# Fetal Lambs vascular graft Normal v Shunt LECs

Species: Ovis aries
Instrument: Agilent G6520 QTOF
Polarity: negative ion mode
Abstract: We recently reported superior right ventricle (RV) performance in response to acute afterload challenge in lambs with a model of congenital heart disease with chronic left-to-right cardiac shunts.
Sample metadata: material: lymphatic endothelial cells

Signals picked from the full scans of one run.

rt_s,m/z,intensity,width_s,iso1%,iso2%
1150,252.906,1.6e3,11,-,-
1152,412.813,1.8e3,7,-,-
1152,192.890,1.3e3,10,-,-
1153,171.139,1.5e3,39,-,-
1154,196.908,2.0e3,16,-,-
1154,199.170,1.4e3,42,-,-
1156,179.010,2.4e3,11,-,-
1156,706.994,1.6e3,94,-,-
1157,256.888,2.5e3,25,-,-
1157,198.917,1.7e3,16,-,-
1158,252.902,1.9e3,28,-,-
1159,310.875,1.8e3,78,-,-
1159,194.879,1.8e3,17,-,-
1159,176.984,1.3e3,33,-,-
1164,192.994,2.1e3,19,-,-
1167,279.232,3.1e3,442,-,-
1167,908.052,1.6e3,275,-,-
1168,180.933,1.3e3,24,-,-
1169,192.886,1.6e3,19,-,-
1169,158.942,1.4e3,21,-,-
1171,207.067,2.8e3,43,-,-
1171,196.906,1.7e3,21,-,-
1172,168.836,1.4e3,182,-,-
1173,192.992,2.3e3,14,-,-
1178,171.138,1.5e3,269,-,-
1183,235.008,3.1e3,17,-,-
1185,401.982,3.0e3,12,25,16
1185,166.027,1.3e3,13,-,-
1186,440.018,2.5e3,10,-,-
1186,477.976,2.2e3,10,-,-
1186,663.108,1.9e3,8,-,-
1186,395.971,1.7e3,11,-,-
1186,455.991,1.7e3,11,28,-
1186,252.905,1.6e3,7,-,-
1186,284.040,1.5e3,6,-,-
1186,241.051,1.5e3,9,-,-
1187,216.051,3.0e3,11,-,-
1187,461.999,2.2e3,10,20,-
1187,238.032,1.9e3,8,-,-
1187,499.958,1.5e3,11,-,-
1187,196.062,1.5e3,10,-,-
1187,386.006,1.5e3,13,-,-
1187,423.966,1.4e3,10,-,-
1188,983.995,2.4e3,403,-,-
1188,172.062,2.2e3,11,-,-
1188,417.955,1.8e3,11,-,-
1189,244.964,1.9e3,143,-,-
1190,338.987,3.8e3,10,-,-
1194,236.871,1.3e3,8,-,-
1195,192.993,2.2e3,8,-,-
1195,196.906,1.6e3,9,-,-
1195,412.819,1.5e3,12,-,-
1195,193.023,1.4e3,7,-,-
1197,252.903,1.9e3,102,-,-
1197,463.995,1.6e3,13,20,-
1199,192.998,2.0e3,5,-,-
1199,192.891,1.6e3,46,-,-
1199,260.882,1.3e3,23,-,-
1200,256.893,2.3e3,58,-,-
1204,216.925,2.1e3,34,-,-
1204,416.812,1.5e3,38,-,-
1205,310.877,1.8e3,49,-,-
1210,244.905,1.6e3,43,-,-
1211,170.833,2.1e3,212,-,-
1212,412.820,1.5e3,16,-,-
1213,244.963,2.0e3,39,-,-
1214,193.023,1.4e3,10,-,-
1215,207.067,2.9e3,58,-,-
1216,232.921,2.1e3,29,-,-
1217,414.812,1.5e3,21,-,-
1218,433.294,1.3e3,33,32,-
1221,481.976,1.5e3,9,-,-
1222,156.949,1.4e3,42,-,-
1222,176.981,1.3e3,37,-,-
1225,244.906,1.5e3,11,-,-
1226,436.855,1.4e3,93,-,-
1227,210.912,1.4e3,15,-,-
1228,193.028,1.4e3,10,-,-
1230,196.884,1.3e3,8,-,-
1231,482.959,4.3e3,12,-,-
1231,174.950,2.4e3,25,-,-
1231,410.840,1.5e3,26,-,-
1233,504.939,2.5e3,11,-,-
1235,194.880,1.9e3,24,-,-
1237,196.879,1.6e3,7,-,-
1240,412.820,1.6e3,26,-,-
1242,543.941,2.5e3,14,19,14
1242,172.830,1.6e3,182,-,-
1242,134.047,1.5e3,14,-,-
1243,549.948,2.8e3,14,-,-
1243,426.021,2.5e3,14,-,-
1243,565.925,2.2e3,11,-,-
1243,158.927,1.3e3,8,-,-
1243,416.813,1.3e3,51,-,-
1243,276.944,1.3e3,59,-,-
1244,516.020,1.9e3,13,-,-
1246,310.877,1.9e3,23,-,-
1247,192.992,2.3e3,46,-,-
1247,216.925,1.6e3,24,-,-
1248,605.997,1.6e3,296,-,-
